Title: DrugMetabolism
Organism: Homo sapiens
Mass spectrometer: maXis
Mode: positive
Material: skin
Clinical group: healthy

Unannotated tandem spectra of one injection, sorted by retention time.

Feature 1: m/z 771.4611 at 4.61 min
strong (>30%): 771.4592
medium (5-30%): 769.4803 768.9765
weak (<5%): 133.0839 177.1116 166.0860 291.2303 227.1987 760.9600 738.4706 276.1564 175.0973 87.0404 760.4673 263.1942 767.4860 85.0948 451.2213

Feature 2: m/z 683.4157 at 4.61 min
strong (>30%): 683.4084
medium (5-30%): 680.9274 133.0831
weak (<5%): 177.1113 365.1386 681.4240 366.1389 89.0539 680.3995 291.2317 337.1006 221.1383 199.1234 144.0744 166.0897 165.0901 124.0799 210.1172

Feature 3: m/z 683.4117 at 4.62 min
strong (>30%): 683.4090
medium (5-30%): 680.9318 681.4346
weak (<5%): 133.0834 89.0546 680.4008 177.1098 199.1232 243.1503 221.1374 337.1048 365.1367 366.1406 291.2300 155.0950 247.2044 333.2140 672.4203

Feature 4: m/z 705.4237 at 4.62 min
strong (>30%): 705.4205 365.1363
medium (5-30%): 703.4262 702.9435 366.1402
weak (<5%): 133.0828 247.2044 291.2303 155.0979 177.1120 89.0555 166.0895 702.4133 199.1237

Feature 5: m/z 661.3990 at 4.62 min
strong (>30%): 661.3959
medium (5-30%): 365.1365 659.4108
weak (<5%): 658.9196 133.0827 177.1121 247.2038 366.1398 658.3895 291.2292 89.0556 265.1657 221.1377 658.7200 243.1482 165.0842 127.1485 166.0891

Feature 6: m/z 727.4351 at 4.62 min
strong (>30%): 727.4344
medium (5-30%): 724.9572 725.4508
weak (<5%): 89.0549 133.0841 724.4323 177.1091 188.1014 291.2317 221.1367 725.3376 210.1151 247.2036 227.2002 232.1315 254.1500 433.2907 227.1270

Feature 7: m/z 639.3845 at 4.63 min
strong (>30%): 639.3829
medium (5-30%): 636.9045 133.0833
weak (<5%): 637.4069 177.1111 89.0549 628.3928 199.1239 221.1376 247.2025 87.0392 291.2313 243.1504 628.8918 636.3872 155.0979 121.0631 165.0923

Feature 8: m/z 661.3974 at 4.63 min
strong (>30%): 661.3961
medium (5-30%): 658.9190 659.4199
weak (<5%): 365.1342 133.0834 89.0544 177.1083 221.1398 144.0753 658.3854 188.1001 650.9053 254.1445 658.4709 451.2352 651.3992 243.1480 291.2304

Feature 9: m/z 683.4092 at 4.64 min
strong (>30%): 683.4090
medium (5-30%): 680.9282
weak (<5%): 133.0844 681.4483 89.0556 637.3547 681.4089 291.2306 672.4171 155.1015 199.1259 287.1749 309.1988 177.1119 638.3555 209.1159 337.1012 365.1354

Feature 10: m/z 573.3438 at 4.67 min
strong (>30%): 573.3447
medium (5-30%): 571.3700 133.0844
weak (<5%): 570.6725 177.1095 570.8528 570.3335 247.2022 89.0567 562.3530 291.2282 191.1130 85.0952 311.7050 210.1192 365.1305 124.0776 569.9961

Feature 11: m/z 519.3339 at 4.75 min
strong (>30%): 517.3716 519.3333
weak (<5%): 133.0815

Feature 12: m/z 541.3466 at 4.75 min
strong (>30%): 541.3459
medium (5-30%): 133.0839
weak (<5%): 177.1102 539.3651 89.0567 539.4203 538.3378 221.1429 371.2379 538.8367 146.0936 199.1263 113.1298 87.0395 265.1697 254.1452 372.2269 530.8690

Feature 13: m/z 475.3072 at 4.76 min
strong (>30%): 473.3450 475.3060
weak (<5%): 133.0831 89.0552 177.1100

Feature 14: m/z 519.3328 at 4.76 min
strong (>30%): 517.3706 519.3325
weak (<5%): 133.0821

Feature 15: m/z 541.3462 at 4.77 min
strong (>30%): 541.3468
medium (5-30%): 133.0841
weak (<5%): 89.0563 538.3378 177.1090 538.8414 538.8705 539.4111 221.1391 539.3384 144.0740 113.1284 530.3498 99.1130 243.1514 199.1246 372.2309 175.0933

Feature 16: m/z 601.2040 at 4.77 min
strong (>30%): 601.2052
weak (<5%): 381.0947 479.1755 583.4456 233.0777 133.0831 480.1769 382.0928 599.3632 598.3859 598.4712 595.3840 599.4023 469.2587 589.5203 319.2221 433.6566 276.1534

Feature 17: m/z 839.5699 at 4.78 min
strong (>30%): 839.5688
weak (<5%): 835.6195 837.5630 836.6246 837.5284

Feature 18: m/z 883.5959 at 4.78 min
strong (>30%): 883.5966
weak (<5%): 879.6399 881.5743 283.2629 880.6399

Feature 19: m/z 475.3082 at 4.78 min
strong (>30%): 475.3059 473.3455
weak (<5%): 133.0837 472.7991 89.0534 472.3008

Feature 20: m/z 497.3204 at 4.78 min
strong (>30%): 497.3195
weak (<5%): 89.0552 133.0819 177.1118 494.8130 494.3136 221.1357 155.0973 85.0946 99.1127 166.0898 495.3148 395.7241 80.0486 276.1592 144.0710 495.3901 395.2311

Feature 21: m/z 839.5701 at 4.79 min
strong (>30%): 839.5706
weak (<5%): 835.6191 836.6253

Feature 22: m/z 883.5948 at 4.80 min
strong (>30%): 883.5956
weak (<5%): 879.6448 880.6464 881.4982

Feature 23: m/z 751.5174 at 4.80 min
strong (>30%): 751.5178
weak (<5%): 749.4982

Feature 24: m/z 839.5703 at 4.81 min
strong (>30%): 839.5692
weak (<5%): 835.6198 836.6211 133.0837 837.5463

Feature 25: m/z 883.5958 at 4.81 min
strong (>30%): 883.5959
weak (<5%): 879.6481 880.6461 879.6936 879.5893

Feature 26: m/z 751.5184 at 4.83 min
strong (>30%): 751.5176

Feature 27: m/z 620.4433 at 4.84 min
strong (>30%): 620.4426
weak (<5%): 540.0077

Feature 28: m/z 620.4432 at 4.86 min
strong (>30%): 620.4434
weak (<5%): 540.0067

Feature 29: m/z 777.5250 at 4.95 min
strong (>30%): 445.2328 355.2819
medium (5-30%): 446.2372 356.2849 774.4574
weak (<5%): 774.9766 447.2438 775.4611 389.1710 435.3458 775.5072 299.2589 283.2580 761.5980 445.1474

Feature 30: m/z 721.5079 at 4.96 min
strong (>30%): 721.5069
weak (<5%): 355.2836 719.4359 133.0840 283.2689 719.5093 718.4437 309.2803 175.0929 311.2527 660.3646 310.2769 391.2006 89.0536 221.1397 227.1293 356.2970 507.2538

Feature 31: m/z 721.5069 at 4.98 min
strong (>30%): 721.5068
weak (<5%): 385.1736 719.4385 133.0823 718.4321 309.2608 89.0550 718.9373 701.5333 705.4311 424.2518 133.0971 647.4532 718.4883 391.7925 718.2792 399.2262

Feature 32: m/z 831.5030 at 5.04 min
strong (>30%): 831.4974
medium (5-30%): 309.2784 355.2841 310.2849 829.0161
weak (<5%): 829.5250 477.3278 828.5286 497.2794 133.0843 828.4758 356.2804 799.0024 827.5596 374.3042 821.0068 829.9453 365.1442

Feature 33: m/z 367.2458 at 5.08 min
strong (>30%): 367.2469 365.1385
medium (5-30%): 365.2668
weak (<5%): 237.1830 319.1517 174.9914 201.1476 197.1934 251.0847 344.1751 101.0438 104.0674 319.1842 339.1715 365.2201 337.1556 345.1743 80.0213

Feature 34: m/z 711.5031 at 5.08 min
strong (>30%): 367.2473
medium (5-30%): 368.2480 709.4387 708.4456 365.1378
weak (<5%): 369.2525 311.2935 707.4774 709.5939 309.2833 709.5051 133.0817 369.3047 709.0839 528.4213 708.9172 89.0539 365.2810

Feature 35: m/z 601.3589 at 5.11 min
strong (>30%): 601.3569
medium (5-30%): 599.4156 307.2642 598.3905
weak (<5%): 598.4929 599.3612 598.7775 89.0555 133.0831 581.4537 541.3499 457.2498 599.5507 157.0863 123.0780 283.2614 371.2801 267.0859

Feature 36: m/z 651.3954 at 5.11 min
strong (>30%): 648.4731 651.3936 337.1023 311.2990 649.4246 133.0838 647.4713
medium (5-30%): 649.4739 338.1176 649.7289 102.0657 124.0778 283.2641 649.3373 209.1589 144.0737 232.1387 271.3260

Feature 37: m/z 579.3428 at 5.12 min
strong (>30%): 579.3433 397.3445
medium (5-30%): 398.3523 577.4149 576.3945 415.3544 577.3782 577.3489 307.2711 133.0826
weak (<5%): 576.8821 576.3430 577.8276 398.2983 371.2242 258.0684 314.1329 336.1833

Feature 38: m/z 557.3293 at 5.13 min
strong (>30%): 557.3312
medium (5-30%): 554.3836 307.2643 555.3929 555.3553
weak (<5%): 89.0529 166.0848 177.1136 308.2710 155.0974 179.0968 287.1639 554.8845 277.1368 309.1967 195.1229 342.7376 445.2502

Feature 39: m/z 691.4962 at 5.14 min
strong (>30%): 691.4960
medium (5-30%): 689.4131 689.4882 689.7471
weak (<5%): 688.4977 688.4609 232.1320 665.7067 185.1143 197.0564 321.1595 547.3673 365.1424 585.6987 347.2476 658.0906 688.0975 162.0426

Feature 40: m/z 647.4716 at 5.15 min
strong (>30%): 647.4683
weak (<5%): 645.4460 337.1011 338.1045 644.7097 645.3909 173.0765 644.2784 645.8878 311.2910 644.3901 457.7292 477.7330 164.1545 239.1664 353.2387 485.3782 179.1022

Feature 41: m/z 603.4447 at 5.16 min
strong (>30%): 603.4428
medium (5-30%): 601.3764 601.8564
weak (<5%): 600.3700 423.3567 207.0797 396.7424 409.3442 255.2093 541.2993 102.0625 432.1249 247.1588 428.3633 182.0888 195.1749 515.2464 193.0212

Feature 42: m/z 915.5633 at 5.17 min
strong (>30%): 915.5635
weak (<5%): 913.5679 466.3440 624.6353 309.2769 911.6164 912.6522 171.1033 224.1365 307.2645 473.3615 334.0122 353.2656 194.0793 211.1049 495.3385 911.5481 423.0801

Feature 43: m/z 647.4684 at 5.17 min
strong (>30%): 647.4695
medium (5-30%): 645.4376 337.1056
weak (<5%): 644.4337 645.3972 645.7249 195.1014 644.9557 439.3625 309.2816 482.7914 632.4525 346.1989 263.2418 575.5186 171.1106 137.0945 645.9099

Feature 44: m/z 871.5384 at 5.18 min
strong (>30%): 871.5400
weak (<5%): 869.5781 869.5288 867.5917 867.5176 868.5151 868.5953 527.3285 598.2810 866.8246 424.7352 177.1137 402.9236 399.3019 750.4991 702.4012 307.2643 633.3339

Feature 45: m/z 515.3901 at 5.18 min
strong (>30%): 515.3917
medium (5-30%): 513.3149 513.3633
weak (<5%): 455.3165 245.2278 512.3618 315.1974 497.3597 199.1473 513.8244 399.2895 189.1610 313.2722 512.9030 279.2354 137.0569 191.1522 229.1563

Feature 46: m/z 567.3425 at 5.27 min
strong (>30%): 567.3421
medium (5-30%): 565.3260 565.3729 133.0826 371.2503 177.1060 237.1147
weak (<5%): 127.1414 565.4131 564.6117 283.2707 284.2593 565.4703 254.1396 89.0552 86.0979 166.0896 325.1611

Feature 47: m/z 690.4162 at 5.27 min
strong (>30%): 690.4155
medium (5-30%): 688.6685 687.9240 687.4563 688.4237
weak (<5%): 311.2946 309.2773 89.0578 217.1090 687.3583 312.2985 679.9254 144.0730 177.1114 269.1408 411.3625 659.6918 254.1406

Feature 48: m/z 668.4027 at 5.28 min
strong (>30%): 668.4033
medium (5-30%): 309.2780
weak (<5%): 666.3952 665.9304 665.4368 666.8925 666.4515 311.2927 133.0839 657.9109 665.4785 666.6500 274.1461 177.1123 221.1393 657.4031 411.3648 102.0646

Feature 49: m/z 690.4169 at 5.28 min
strong (>30%): 690.4147 688.9146 688.6558
medium (5-30%): 688.4174 687.4574 177.1073 309.2772 337.1065 688.5057 349.2699
weak (<5%): 366.1369 275.1225 210.1244 365.2639 688.7401 187.1419 687.9223 131.0682

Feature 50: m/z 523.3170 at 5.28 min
strong (>30%): 523.3172
medium (5-30%): 283.2622 133.0854 89.0548 521.3391 521.3755 520.3609 177.1107
weak (<5%): 195.1203 284.2590 329.2085 135.1171 285.2748 101.0557 117.0607 153.1288 339.1459 226.1092

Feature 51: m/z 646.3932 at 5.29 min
strong (>30%): 646.3900
medium (5-30%): 309.2795 644.4182
weak (<5%): 643.4341 311.2960 643.9155 89.0544 351.2214 221.1375 133.0852 635.4003 190.1156 310.2801 485.3914 618.2729 217.1146 177.1068 251.1321

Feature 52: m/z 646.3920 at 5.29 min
strong (>30%): 646.3900
medium (5-30%): 309.2805
weak (<5%): 133.0831 311.2937 89.0562 643.4395 643.9169 644.4097 643.3769 312.2946 310.2852 644.8878 217.1012 644.6382 199.1256 281.1324 276.1868 169.1257

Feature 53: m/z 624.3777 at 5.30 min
strong (>30%): 622.0288
medium (5-30%): 624.3769
weak (<5%): 540.0058

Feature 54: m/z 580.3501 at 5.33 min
strong (>30%): 580.3503
medium (5-30%): 262.9953 309.2786 449.1944 180.9885
weak (<5%): 235.0010 505.2533 319.0602 310.2833 393.1298 450.1964 523.2682 237.0505 293.1115 216.9876 506.2610 375.1195 133.0855

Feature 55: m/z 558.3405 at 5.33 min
strong (>30%): 558.3383
medium (5-30%): 309.2772
weak (<5%): 310.2848 555.3728 556.3669 555.8574 177.1123 133.0817 556.4037 89.0556 87.0373 173.0754

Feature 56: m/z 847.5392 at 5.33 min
strong (>30%): 847.5366
weak (<5%): 311.2940 843.6197 845.5715 792.8137 845.4968 843.5491 777.0020 509.2957 844.5641 521.3559 283.2672 804.8075 369.3034 185.1078 259.1635 649.5545 511.3355

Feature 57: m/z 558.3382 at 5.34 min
strong (>30%): 558.3376
medium (5-30%): 309.2801
weak (<5%): 555.3765 133.0835 310.2844 556.3743 99.0389 87.0398 547.3324 555.8565 89.0569 144.0762 175.1436

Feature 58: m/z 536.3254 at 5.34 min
strong (>30%): 536.3246
medium (5-30%): 309.2800
weak (<5%): 310.2825 89.0546 533.3482 534.3686 133.0844 534.3205 219.1212 533.8320

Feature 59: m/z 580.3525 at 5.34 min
strong (>30%): 580.3505 309.2788
medium (5-30%): 310.2825 89.0557 578.3833 311.2912
weak (<5%): 166.0899 577.3396 577.4087 449.1901 309.1682 262.9939 131.0700 577.8713 306.1620 133.0912 244.9802 189.0428

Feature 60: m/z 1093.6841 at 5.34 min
strong (>30%): 1093.6843
weak (<5%): 309.2838 1089.7266 1090.7260 1005.6397 310.2828 1016.1119 1012.7217 653.3893 615.4094 1091.5513 807.4922 1091.7036 1076.2035 1090.6066 366.2051 809.0430 686.4498
